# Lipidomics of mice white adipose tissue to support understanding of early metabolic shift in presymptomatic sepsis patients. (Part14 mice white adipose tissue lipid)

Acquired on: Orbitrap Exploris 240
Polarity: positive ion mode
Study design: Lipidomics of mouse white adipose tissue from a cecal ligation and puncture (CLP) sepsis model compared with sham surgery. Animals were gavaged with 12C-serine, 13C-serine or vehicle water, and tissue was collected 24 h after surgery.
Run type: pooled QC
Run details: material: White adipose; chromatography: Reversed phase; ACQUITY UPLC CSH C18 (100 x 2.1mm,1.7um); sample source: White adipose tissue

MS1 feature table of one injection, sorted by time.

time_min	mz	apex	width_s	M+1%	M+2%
1.17	349.295	1.2e6	5	17	-
1.18	600.468	9.3e5	5	34	-
1.18	546.356	6.3e5	5	33	-
1.21	539.128	9.6e5	5	40	32
1.21	556.442	8.9e5	5	36	-
1.23	512.416	8.8e5	6	32	-
1.24	521.118	2.6e6	5	43	29
1.24	584.187	1.5e6	11	52	31
1.24	561.111	7.1e5	5	47	30
1.25	282.279	5.5e6	4	19	-
1.25	300.290	3.3e6	4	20	2
1.25	556.155	1.1e6	4	49	31
1.26	468.389	7.8e5	7	27	47
1.26	458.348	7.7e5	4	28	-
1.28	414.321	1.2e6	4	27	-
1.29	284.331	8.0e5	4	21	-
1.29	424.363	7.0e5	7	23	-
1.29	417.336	6.2e5	4	27	-
1.30	330.337	6.3e6	3	22	2
1.32	370.295	1.8e6	4	23	-
1.32	227.128	6.2e5	5	-	-
1.33	293.248	2.5e6	5	22	-
1.33	298.347	7.0e5	4	24	-
1.33	548.386	6.7e5	5	35	-
1.34	400.342	4.7e6	5	26	3
1.34	539.128	9.0e5	4	-	-
1.34	331.224	6.4e5	5	23	-
1.35	447.099	3.1e6	3	36	23
1.35	482.136	3.0e6	3	45	26
1.35	600.468	6.8e5	4	27	-
1.36	302.305	5.1e6	3	20	4
1.37	357.049	9.6e5	4	26	15
1.37	317.247	7.8e5	3	-	-
1.37	556.442	7.1e5	3	41	-
1.38	431.068	8.0e6	3	36	-
1.38	494.136	3.7e6	2	-	-
1.38	309.242	3.2e6	6	-	-
1.38	471.060	1.9e6	3	-	-
1.38	277.216	1.2e6	5	-	-
1.38	508.152	6.3e5	2	-	-
1.39	466.105	3.5e6	3	-	-
1.39	415.037	2.1e6	4	-	-
1.39	468.103	7.7e5	3	-	-
1.41	524.202	3.1e6	8	-	-
1.42	283.030	7.3e6	4	-	-
1.42	209.011	4.7e6	3	-	-
1.42	462.147	4.2e6	4	-	-
1.42	241.074	3.8e6	4	-	-
1.42	359.028	2.8e6	4	-	-
1.42	267.036	2.0e6	5	-	-
1.42	252.017	1.6e6	5	-	-
1.42	489.128	1.5e6	6	-	-
1.44	449.115	8.5e6	4	36	-
1.44	226.042	8.3e6	5	-	-
1.44	341.109	8.1e6	5	20	-
1.44	283.048	7.9e6	5	-	-
1.44	227.040	7.2e6	4	-	-
1.44	322.078	6.7e6	4	-	-
1.44	375.094	6.5e6	5	-	-
1.44	203.086	6.4e6	4	-	-
1.44	484.152	6.0e6	4	-	-
1.44	250.038	4.5e6	5	-	-
1.44	229.001	4.1e6	5	-	-
1.44	267.000	2.9e6	4	-	-
1.44	426.358	2.9e6	5	-	-
1.44	227.451	2.5e6	5	-	-
1.44	547.082	2.4e6	4	-	-
1.44	207.087	1.5e6	6	-	-
1.45	531.274	7.7e6	4	32	-
1.45	494.173	4.1e6	7	41	-
1.45	285.010	2.9e6	7	-	-
1.45	227.448	2.5e6	5	-	-
1.45	249.058	2.1e6	5	-	-
1.45	256.300	2.1e6	4	-	-
1.45	524.164	1.7e6	5	-	-
1.45	228.021	1.7e6	5	-	-
1.45	209.102	1.4e6	6	-	-
1.46	548.301	2.3e6	5	-	-
1.47	487.110	6.1e6	7	-	-
1.47	623.063	1.2e6	3	-	-
1.49	424.364	1.4e6	3	-	-
1.50	480.309	6.5e5	4	-	-
1.50	482.405	6.2e5	10	-	-
1.52	505.087	7.0e6	4	40	24
1.52	311.258	1.1e6	5	-	-
1.52	432.069	9.4e5	5	-	-
1.52	363.311	8.0e5	3	-	-
1.52	380.337	6.1e5	3	-	-
1.53	568.155	3.6e6	4	47	31
1.53	561.053	1.2e6	3	-	-
1.53	545.079	1.1e6	3	49	-
1.53	480.345	1.0e6	4	24	-
1.53	582.171	7.5e5	3	-	-
1.53	562.053	7.1e5	3	-	-
1.56	412.379	1.2e6	4	31	-
1.57	319.284	7.6e5	4	-	-
1.58	710.395	6.1e6	4	41	10
1.58	373.080	5.5e6	4	30	16
1.58	558.134	2.4e6	5	47	34
1.58	241.074	6.7e5	4	-	-
1.59	595.137	2.6e6	9	49	-
1.59	637.305	2.4e6	4	39	7
1.59	682.363	1.6e6	5	38	-
1.59	696.379	7.1e5	3	37	-
1.63	438.298	1.1e6	4	22	-
1.63	224.128	9.4e5	31	-	-
1.66	613.147	1.8e6	4	57	41
1.66	658.205	1.5e6	4	50	38
1.66	597.135	1.0e6	5	37	15
1.68	481.314	9.9e5	4	23	-
1.68	504.389	9.6e5	4	29	8
1.68	381.300	6.5e5	4	27	-
1.69	441.321	8.1e5	5	29	-
1.69	532.421	7.6e5	4	34	-
1.72	568.155	3.1e6	5	49	34
1.73	540.124	7.4e6	4	49	35
1.73	429.089	2.4e6	8	40	23
1.73	561.053	9.9e5	5	57	43
1.73	582.171	7.3e5	7	51	-
1.73	545.079	6.2e5	7	51	34
1.74	630.174	3.2e6	5	54	39
1.75	462.313	1.1e6	3	27	-
1.79	357.067	9.5e5	7	-	-
1.80	615.145	6.2e5	5	37	15
1.81	464.410	1.2e6	4	34	-
1.83	556.155	2.4e6	6	48	25
1.83	373.081	2.3e6	5	31	18
1.84	358.368	8.0e6	5	25	3
1.84	521.118	5.7e6	5	48	30
1.84	382.368	3.6e6	4	28	4
1.84	503.107	6.6e5	8	-	-
1.85	300.290	1.8e6	4	19	-
1.86	584.188	2.2e6	5	49	33
1.86	561.111	9.8e5	5	46	29
1.86	577.084	6.7e5	5	41	31
1.86	598.202	6.5e5	5	57	41
1.87	630.174	2.9e6	5	62	-
1.87	686.237	1.0e6	5	62	48
1.88	540.124	7.8e6	4	45	31
1.88	505.087	6.6e6	4	43	31
1.88	568.155	5.3e6	4	47	29
1.88	428.373	4.6e6	5	28	4
1.88	582.171	1.7e6	3	49	-
1.89	561.053	9.6e5	4	56	38
1.94	387.311	7.0e5	4	22	-
1.94	427.303	6.6e5	5	23	-
1.97	545.079	1.2e6	3	-	-
1.99	577.104	8.6e6	8	-	-
1.99	576.106	7.6e6	10	-	-
2.00	570.191	2.3e6	6	-	-
2.02	248.059	8.3e6	5	-	-
2.02	300.061	7.8e6	5	-	-
2.02	298.347	5.9e6	5	-	-
2.02	429.089	5.5e6	4	-	-
2.02	227.452	3.6e6	6	-	-
2.02	226.042	3.0e6	6	-	-
2.02	229.001	2.6e6	6	-	-
2.02	581.189	2.3e6	6	-	-
2.02	539.184	2.3e6	4	-	-
2.03	536.165	5.1e6	5	-	-
2.03	267.000	4.9e6	5	-	-
2.03	301.058	3.9e6	5	-	-
2.03	341.055	3.8e6	5	-	-
2.03	578.104	2.8e6	6	-	-
2.03	209.011	2.4e6	6	-	-
2.03	227.448	2.2e6	5	-	-
2.04	503.108	8.5e6	5	-	-
2.04	568.192	6.1e6	8	39	-
2.04	504.108	5.1e6	6	50	-
2.04	207.033	4.6e6	5	-	-
2.04	282.052	2.9e6	5	-	-
2.04	448.119	2.9e6	6	-	-
2.04	308.026	2.7e6	5	-	-
2.04	283.049	2.5e6	6	-	-
2.05	371.076	6.0e6	6	-	-
2.05	359.064	3.3e6	5	-	-
2.05	250.038	2.5e6	6	-	-
2.06	518.368	4.0e6	3	-	-
2.10	523.097	4.2e6	4	50	33
2.10	599.114	2.7e6	5	-	-
2.11	540.123	4.6e6	6	-	-
2.11	616.142	4.1e6	6	43	25
2.11	598.117	3.2e6	5	-	-
2.11	480.157	1.8e6	12	-	-
2.11	568.155	9.1e5	3	57	-
2.11	452.395	7.1e5	3	-	-
2.12	528.426	2.2e6	3	36	-
2.12	472.363	1.3e6	5	-	-
2.12	477.319	8.8e5	3	-	-
2.12	642.174	7.8e5	4	-	-
2.15	201.112	8.7e5	5	-	-
2.16	579.105	2.3e6	8	-	-
2.16	690.140	2.0e6	5	50	45
2.16	892.439	1.5e6	2	59	38
2.16	714.605	1.0e6	8	-	-
2.16	742.637	9.1e5	7	-	-
2.17	632.151	1.1e6	6	-	-
2.17	897.395	7.9e5	6	62	51
2.18	685.578	2.7e6	5	-	-
2.18	670.156	1.0e6	4	63	35
2.18	466.316	9.4e5	3	25	-
2.18	876.799	7.2e5	6	-	-
2.19	745.514	6.7e6	4	40	13
2.19	707.503	3.5e6	5	40	13
2.19	515.396	2.7e6	3	60	-
2.19	713.512	2.4e6	4	54	18
2.19	714.473	1.6e6	4	39	-
2.19	331.284	1.5e6	5	22	-
2.19	669.156	1.3e6	4	-	-
2.19	683.543	1.3e6	3	23	-
2.19	685.520	1.1e6	4	-	-
2.19	735.485	9.2e5	4	48	50
2.19	1037.772	8.3e5	3	-	-
2.19	762.505	7.4e5	3	35	-
2.19	797.475	6.2e5	5	42	-
2.20	415.237	4.4e6	6	19	-
2.20	429.089	3.7e6	5	43	27
2.20	313.274	1.9e6	4	19	-
2.20	373.082	1.8e6	8	30	18
2.20	241.074	1.5e6	4	-	-
2.20	631.174	8.9e5	5	-	-
2.20	712.590	7.3e5	4	53	-
2.20	706.507	7.0e5	5	-	-
2.20	633.153	6.4e5	4	-	-
2.21	690.533	2.9e6	6	-	-
2.21	717.546	1.5e6	5	52	-
2.21	483.225	7.5e5	6	-	-
2.22	597.116	5.8e6	5	57	-
2.22	617.142	1.4e6	4	49	-
2.23	472.363	1.6e6	4	35	-
2.23	630.173	1.2e6	6	-	-
2.23	600.116	1.2e6	4	-	-
2.23	201.112	1.1e6	4	-	-
2.24	431.159	2.1e6	4	43	13
2.24	228.196	1.1e6	5	-	-
2.24	267.001	8.2e5	3	-	-
2.24	581.105	7.0e5	12	-	-
2.24	408.308	6.8e5	4	-	-
2.25	476.217	6.6e6	5	36	22
2.25	505.087	5.1e6	6	45	30
2.25	375.095	3.2e6	5	24	-
2.25	490.232	1.2e6	4	36	-
2.25	285.010	1.1e6	4	-	-
2.25	459.416	7.9e5	3	-	-
2.25	359.064	7.1e5	3	-	-
2.25	469.114	6.6e5	3	-	-
2.28	718.172	3.7e6	4	52	43
2.28	658.206	1.1e6	4	40	-
2.28	747.203	7.6e5	3	-	-
2.29	732.188	1.5e6	4	62	37
2.29	711.071	1.1e6	4	45	43
2.29	695.097	6.8e5	4	65	41
2.30	568.155	4.8e6	5	45	35
2.30	561.053	1.8e6	4	53	37
2.30	582.172	1.5e6	5	58	-
2.30	545.079	1.2e6	5	51	-
2.30	489.055	1.0e6	7	34	40
2.30	595.137	1.0e6	5	62	24
2.30	746.203	9.0e5	5	-	-
2.31	521.117	1.3e6	5	-	-
2.31	224.128	8.8e5	48	15	-
2.31	522.116	7.3e5	4	-	-
2.31	558.152	6.4e5	3	-	-
2.33	445.120	6.0e6	4	37	-
2.33	494.173	1.8e6	4	46	28
2.33	477.146	7.9e5	4	45	26
2.34	900.499	9.2e5	3	84	46
2.35	424.415	1.6e6	5	31	7
2.37	463.131	7.8e6	6	41	24
2.37	480.157	7.3e6	5	39	26
2.37	547.083	2.1e6	5	37	27
2.37	669.156	1.5e6	7	60	47
2.37	760.255	1.2e6	5	74	58
2.37	523.135	6.9e5	4	-	-
2.37	709.150	6.8e5	12	-	-
2.38	687.166	1.5e6	5	63	47
2.38	415.037	1.3e6	10	36	23
2.38	630.172	1.0e6	7	66	44
2.38	732.224	9.3e5	4	74	56
2.38	725.122	6.5e5	3	60	40
2.39	466.426	1.9e6	4	31	-
2.40	214.918	1.7e6	3	-	-
2.40	984.609	1.2e6	3	72	-
2.40	943.716	1.1e6	3	56	19
2.40	210.110	1.1e6	3	-	-
2.40	387.182	9.4e5	3	-	-
2.40	255.944	8.2e5	3	-	-
2.40	667.409	6.7e5	3	68	-
2.42	597.116	5.9e6	5	56	41
2.42	579.106	3.3e6	7	54	40
2.42	449.152	1.9e6	3	24	-
2.42	683.387	1.7e6	3	39	-
2.42	394.217	1.5e6	5	30	-
2.42	764.426	1.2e6	3	52	-
2.42	750.107	1.2e6	4	62	55
2.42	371.240	1.1e6	5	19	-
2.42	750.374	1.0e6	4	69	24
2.42	319.194	8.7e5	3	-	-
2.42	232.928	7.6e5	3	-	-
2.42	969.731	7.5e5	4	48	-
2.42	451.185	7.0e5	3	-	-
2.42	337.167	7.0e5	5	25	39
2.42	530.191	6.8e5	4	-	-
2.42	699.360	6.4e5	3	-	-
2.43	655.104	1.7e6	3	60	48
2.43	711.070	1.3e6	4	57	56
2.43	695.096	8.6e5	5	68	49
2.44	359.028	1.4e6	5	27	-
2.44	241.074	1.3e6	4	-	-
2.44	433.084	1.2e6	5	28	-
2.44	408.308	1.1e6	3	-	-
2.44	451.094	6.4e5	4	26	-
2.45	299.062	4.0e6	5	-	-
2.45	297.082	3.7e6	6	-	-
2.45	357.049	3.2e6	4	25	13
2.45	718.172	2.6e6	5	59	48
2.45	746.203	1.6e6	3	66	48
2.45	489.146	1.4e6	4	34	21
2.45	424.282	1.1e6	3	25	-
2.45	281.051	1.0e6	6	23	22
2.45	298.082	9.0e5	5	-	-
2.45	733.188	8.8e5	4	48	27
2.45	732.188	8.7e5	4	-	-
2.45	300.061	7.9e5	5	-	-
2.45	250.178	7.0e5	4	-	-
2.46	582.207	7.8e6	5	45	31
2.46	596.223	3.2e6	6	54	34
2.46	559.131	1.8e6	5	54	33
2.46	484.436	1.6e6	4	23	-
2.46	228.196	1.2e6	4	17	-
2.46	610.239	7.8e5	3	57	37
2.46	431.384	7.2e5	4	17	-
2.46	459.416	7.2e5	4	32	-
2.46	708.152	6.4e5	5	-	-
2.47	575.105	1.4e6	5	47	46
2.52	704.193	4.7e6	6	-	-
2.52	706.192	2.2e6	6	44	22
2.53	387.133	6.5e5	5	32	18
2.57	614.143	7.3e6	5	54	40
2.57	597.116	5.3e6	5	54	42
2.57	642.174	9.4e5	5	53	48
2.59	534.356	6.9e5	5	34	-
2.61	429.089	6.9e6	5	39	23
2.61	469.081	5.1e6	5	40	27
2.61	485.055	1.7e6	5	39	34
2.61	431.068	1.1e6	7	38	23
2.61	474.313	9.2e5	5	29	-
2.62	464.126	5.1e6	5	45	25
2.62	547.402	1.6e6	5	39	9
2.67	519.139	5.3e6	5	47	31
2.67	461.115	9.9e5	4	37	19
2.68	704.192	2.7e6	7	63	46
2.68	410.399	1.9e6	5	31	4
2.70	690.140	3.5e6	4	60	48
2.71	328.321	8.9e5	4	25	-
2.75	456.405	1.2e6	6	30	5
2.75	530.376	8.1e5	4	33	8
2.76	614.179	1.2e6	5	61	43
2.81	519.139	5.0e6	5	49	32
2.81	582.207	4.3e6	5	53	35
2.81	559.131	1.3e6	5	51	35
2.81	575.105	1.1e6	5	48	40
2.81	357.049	8.1e5	4	28	16
2.86	614.142	2.6e6	3	57	44
2.86	597.116	7.0e5	3	54	41
2.88	764.158	1.2e6	3	70	62
2.88	778.211	6.5e5	3	-	-
2.92	635.149	6.9e6	8	-	-
2.92	642.209	6.5e6	8	40	-
2.93	207.033	7.9e6	6	-	-
2.93	577.126	6.7e6	5	-	-
2.93	281.052	6.5e6	6	-	-
2.93	315.093	3.9e6	5	-	-
2.93	226.042	3.4e6	5	-	-
2.93	209.011	2.8e6	5	-	-
2.94	248.059	5.3e6	6	-	-
2.94	227.450	4.4e6	6	-	-
2.94	652.125	3.0e6	8	-	-
2.95	359.028	8.5e6	5	29	-
2.95	430.089	5.3e6	6	-	-
2.95	449.115	3.9e6	6	-	-
2.95	636.149	3.6e6	6	-	-
2.96	268.978	7.6e6	5	-	-
2.96	227.022	6.4e6	7	-	-
2.96	616.166	4.2e6	6	-	-
2.96	655.206	3.3e6	8	-	-
2.96	431.087	2.7e6	5	-	-
2.98	684.258	6.2e6	9	62	54
2.99	650.125	8.7e6	8	-	-
2.99	673.242	4.4e6	9	-	-
3.00	661.222	2.4e6	5	-	-
3.03	312.362	1.3e6	4	-	-
3.03	250.038	7.7e5	3	-	-
3.04	764.158	3.8e6	5	-	-
3.04	224.068	1.4e6	3	-	-
3.04	581.104	1.3e6	3	-	-
3.04	588.418	1.3e6	5	-	-
3.05	747.592	6.4e6	3	45	-
3.05	579.105	2.7e6	4	-	-
3.05	443.268	2.5e6	3	-	-
